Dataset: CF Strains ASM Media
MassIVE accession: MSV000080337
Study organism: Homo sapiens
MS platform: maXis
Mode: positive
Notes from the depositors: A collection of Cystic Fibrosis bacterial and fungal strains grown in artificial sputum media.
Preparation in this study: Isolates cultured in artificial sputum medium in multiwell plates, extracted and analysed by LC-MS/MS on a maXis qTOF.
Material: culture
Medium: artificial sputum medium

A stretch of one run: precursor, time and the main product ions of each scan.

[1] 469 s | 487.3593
149.1359	17
168.0604	19
184.0746	17
282.1995	15
297.0768	17
341.3227	16
362.8266	18
446.2690	20
485.3881	21
487.3622	100

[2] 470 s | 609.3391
86.1003	11
99.0461	10
105.0739	10
173.1726	10
224.8843	9
230.1282	12
275.9663	9
312.8948	10
348.7997	10
609.3386	100

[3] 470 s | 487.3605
177.0895	10
199.0830	10
224.1694	17
237.1100	10
300.8607	10
377.1835	13
428.7647	12
443.3256	13
448.3539	12
487.3592	100

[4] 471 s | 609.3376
165.0816	8
184.0709	9
238.1792	6
243.0045	6
271.1724	6
275.0191	6
294.1678	7
309.1260	6
481.4930	6
609.3367	100

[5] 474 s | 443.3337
93.0773	17
184.0717	14
259.0427	13
269.1567	13
283.2647	18
285.9684	12
299.1908	13
331.1241	13
441.2937	14
443.3344	100

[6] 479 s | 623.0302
239.2358	45
270.9468	30
358.2271	43
413.9713	40
415.9673	33
475.9869	43
540.0030	83
558.0045	27
621.4292	28
623.0292	100

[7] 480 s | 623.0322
125.9867	36
212.0259	25
269.9432	34
291.1584	26
331.9527	26
439.4166	29
475.9810	35
540.0076	100
619.4303	28
623.0346	68

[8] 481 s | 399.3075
125.0002	12
147.1181	15
184.0768	23
186.1325	10
236.2415	11
239.2359	14
251.0620	10
279.1555	11
294.1510	14
399.3062	100

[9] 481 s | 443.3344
81.0741	10
109.1014	10
178.9434	12
194.9953	10
280.1860	12
296.9806	12
329.1918	13
433.4534	10
441.2186	13
443.3362	100

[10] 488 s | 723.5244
184.0761	18
384.2470	100
385.2520	21
386.2628	10
542.4907	14
543.4960	11
628.5252	9
666.4910	23
667.4814	9
685.4417	9

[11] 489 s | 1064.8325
384.2490	100
385.2502	32
386.2519	17
633.4336	14
666.5009	20
723.5010	15
724.5280	14
725.5546	80
726.5649	39
727.5578	20

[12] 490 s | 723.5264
184.0741	18
185.0818	14
276.9876	12
384.2484	100
385.2512	25
386.2614	16
542.4846	23
666.4819	38
667.4865	13
721.5157	27

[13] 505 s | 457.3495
140.1434	14
144.0794	17
197.8567	16
202.0956	14
301.1370	12
371.0974	11
393.3519	13
398.2716	11
438.3404	16
457.3495	100

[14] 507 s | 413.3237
109.1056	14
167.1494	10
175.1480	11
184.0762	12
202.1068	11
252.1058	12
294.0830	10
333.3237	10
356.3131	13
413.3274	100

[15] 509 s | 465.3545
85.0687	13
86.1059	14
101.0763	13
102.0917	28
145.1574	15
311.2930	100
328.3198	28
353.2381	20
368.3526	97
465.3587	66

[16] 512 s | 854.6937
126.0537	12
164.9363	11
184.0744	100
186.0757	11
204.0841	11
362.8908	12
421.9961	12
666.5239	13
726.7570	12
854.6973	16

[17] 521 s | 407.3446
82.0652	12
86.0993	13
184.0724	33
185.1361	11
195.0967	18
196.0963	12
202.1041	14
246.0326	11
264.2705	28
407.3413	100

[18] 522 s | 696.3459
95.0885	32
184.0739	24
523.4762	25
581.2496	17
582.2417	30
637.3034	18
638.3187	22
659.2886	100
659.4971	17
660.2850	28

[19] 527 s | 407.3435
182.0837	13
184.0756	15
195.0913	7
195.8430	7
244.9673	7
264.2674	10
350.7369	7
357.2858	7
369.3685	7
407.3416	100

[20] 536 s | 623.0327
111.1248	37
184.0697	34
353.2617	35
393.9664	56
413.9982	35
415.9716	46
475.9875	40
477.9796	45
540.0074	100
623.0323	97

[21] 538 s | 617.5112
184.0744	11
186.0783	10
279.0293	13
393.9667	11
454.0965	11
471.8760	15
476.0045	12
558.0243	22
615.5714	16
617.5098	100

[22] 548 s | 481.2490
86.0986	12
101.0743	11
202.1239	10
270.3259	10
275.0844	11
291.1962	9
338.7350	14
341.7821	9
426.1910	10
481.2488	100

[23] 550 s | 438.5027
109.1077	13
116.0544	11
214.2083	10
242.2896	10
243.2404	10
264.2679	12
284.2971	11
339.2362	10
399.1882	15
438.5030	100

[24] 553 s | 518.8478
124.0863	47
195.1425	43
200.1841	45
223.2063	60
231.1366	45
231.1789	47
271.2906	45
381.2970	49
516.3583	100
517.3342	72

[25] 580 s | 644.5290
87.0416	34
88.0497	19
248.1380	19
284.2562	21
291.2125	22
401.2316	19
408.7522	21
529.5016	19
601.3549	19
644.5270	100

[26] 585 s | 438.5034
79.0552	8
90.9872	9
112.1137	9
155.0681	8
186.2218	8
230.2485	10
247.2431	7
296.2852	7
436.3852	8
438.5027	100

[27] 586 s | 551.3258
97.1050	16
119.0855	13
264.2672	31
271.0744	14
319.2701	14
342.3109	14
411.3810	20
532.5624	15
548.5710	19
551.3247	100

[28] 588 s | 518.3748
270.3190	13
305.1291	22
306.1291	15
322.9248	11
361.1932	100
362.1951	23
417.2528	43
418.2633	24
515.3658	38
516.3699	12

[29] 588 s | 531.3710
249.0672	9
305.1282	25
306.1627	7
361.1930	100
362.1986	31
417.2552	36
418.2584	12
473.3166	18
474.3171	11
495.2929	8

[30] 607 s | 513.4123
109.0704	16
124.0863	16
254.2835	27
256.2603	16
282.3181	17
283.2597	20
318.7923	28
511.4062	17
511.5612	28
513.4147	100

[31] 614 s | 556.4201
87.0508	17
100.0733	14
124.1145	49
125.1201	21
232.9347	14
242.1407	19
283.2623	100
284.2738	14
356.3125	21
494.9458	15

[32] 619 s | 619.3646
87.0490	31
125.9910	29
195.1033	38
339.3052	31
425.3383	28
434.2230	31
455.2065	29
540.0142	57
617.5063	29
619.3652	100

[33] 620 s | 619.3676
195.1038	21
229.9265	19
373.9635	19
393.9798	23
496.0224	18
501.4383	20
540.0085	30
558.0226	18
617.5410	29
619.3675	100

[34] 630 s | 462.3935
80.9488	29
163.0398	43
178.1227	37
184.0772	44
214.2576	35
278.2827	39
301.0953	39
376.1805	30
420.3434	88
462.3893	100

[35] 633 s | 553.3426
278.2427	11
298.3386	16
313.2815	11
420.3843	13
441.2162	17
497.2787	100
498.2811	38
550.5460	20
550.6248	35
551.6282	48

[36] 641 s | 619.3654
216.1328	26
387.2725	24
517.4233	24
559.5173	27
573.3535	25
574.3719	50
617.4352	31
617.5240	26
617.5740	30
619.3647	100

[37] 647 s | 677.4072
261.2650	14
288.1344	13
378.3276	13
381.1544	12
419.2813	14
516.5558	13
537.4856	17
675.5007	20
675.6597	16
677.4083	100

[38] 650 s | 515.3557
172.8617	13
199.0749	15
241.2729	13
257.2705	14
369.3534	15
408.7894	13
511.4003	15
512.5697	18
513.5197	18
515.3585	100

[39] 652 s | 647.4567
189.1634	10
264.2704	18
291.1140	9
347.1776	18
441.2923	21
591.3923	14
644.5219	10
645.4634	10
645.5267	10
647.4569	100

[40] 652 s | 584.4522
103.0786	23
123.1184	24
124.1373	24
229.0982	23
242.1415	25
282.2839	35
311.2957	100
384.3430	33
408.2588	26
584.4481	23

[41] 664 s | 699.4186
80.9470	10
101.0762	10
133.0923	10
184.0750	49
214.9856	13
276.8718	11
410.7968	10
643.5641	10
657.3588	10
699.4133	100

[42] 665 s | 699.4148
184.0748	37
229.1434	10
264.2648	10
305.2906	8
416.2380	8
559.5204	8
641.5140	10
675.9540	8
696.5696	9
699.4111	100

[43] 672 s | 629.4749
106.9817	8
162.0922	8
268.9746	10
295.2196	9
341.3634	9
370.2595	8
373.2298	12
374.2405	9
585.3922	8
629.4774	100

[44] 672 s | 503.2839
109.0995	14
110.0338	13
209.0411	14
268.9583	12
288.2223	16
349.1345	17
399.7887	15
457.2709	18
500.5441	13
503.2808	100

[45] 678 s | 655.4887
101.0742	16
183.2098	17
185.0710	22
267.2264	18
277.2226	16
317.2081	25
351.2618	19
372.1777	17
373.2318	18
655.4911	100

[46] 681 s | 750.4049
120.9882	19
123.0478	22
184.0725	39
186.1218	18
709.3835	100
710.3873	38
711.3776	76
712.3801	27
713.3853	23
747.4880	29

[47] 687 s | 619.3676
80.9480	14
87.0437	14
206.0939	16
219.2152	18
226.9521	15
405.2682	16
496.7133	18
616.5749	20
617.5739	26
619.3664	100

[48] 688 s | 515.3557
121.0845	23
167.1444	15
207.0512	22
218.8651	15
247.1876	15
297.1249	15
363.8006	16
470.3128	15
512.4077	20
515.3569	100

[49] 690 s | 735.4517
98.9827	17
184.0721	18
234.1834	15
299.1458	15
449.2378	16
551.3371	20
556.5469	16
576.5195	16
677.4730	16
735.4531	100

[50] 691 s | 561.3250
153.0525	15
191.0763	16
299.3180	15
310.3104	20
320.3259	18
325.1289	15
515.3105	34
559.3812	100
559.5188	79
561.3231	83

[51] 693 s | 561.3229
148.1108	14
242.2865	10
255.0527	11
264.2743	19
411.3047	12
515.3210	38
516.3201	14
559.3808	66
559.5181	53
561.3254	100

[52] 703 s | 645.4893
111.1121	6
135.0094	6
264.2651	11
280.2658	5
384.8466	5
532.3693	6
579.4664	5
608.4184	100
609.4323	9
611.8864	6

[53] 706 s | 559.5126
87.0465	18
158.9616	20
264.2616	13
265.2481	14
283.2826	13
298.9677	13
336.7112	14
504.9698	13
557.4124	14
559.5159	100

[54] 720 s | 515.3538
102.0902	16
132.1038	16
257.2772	20
283.2642	14
284.1770	14
284.2661	14
494.5542	25
512.4965	15
513.3389	16
515.3519	100

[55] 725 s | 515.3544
255.2277	11
256.2683	14
262.2105	14
279.2755	14
283.2605	21
284.2672	13
471.2336	12
498.4782	11
513.3983	12
515.3558	100

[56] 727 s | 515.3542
124.0887	15
175.2062	17
242.2837	15
256.2688	17
257.2643	41
275.2804	14
284.2652	22
377.0646	15
469.3088	13
515.3588	100

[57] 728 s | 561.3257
183.2046	15
233.1539	13
385.2724	13
423.3984	13
479.4070	13
515.3388	15
559.3833	100
559.5143	36
559.6382	20
561.3273	88

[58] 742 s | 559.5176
179.1297	16
226.9556	16
229.0079	15
280.2727	15
424.9293	17
493.2281	15
515.3364	15
528.6933	15
556.5291	15
559.5136	100

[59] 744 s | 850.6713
239.1007	14
352.8992	12
565.2664	15
591.3655	15
597.5322	15
638.5867	13
780.5562	18
808.0065	13
848.6555	25
850.6692	100

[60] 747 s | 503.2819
217.0429	12
242.2807	15
254.3077	12
347.7692	13
457.2778	37
458.2777	19
500.5212	13
501.3459	15
501.5277	14
503.2824	100
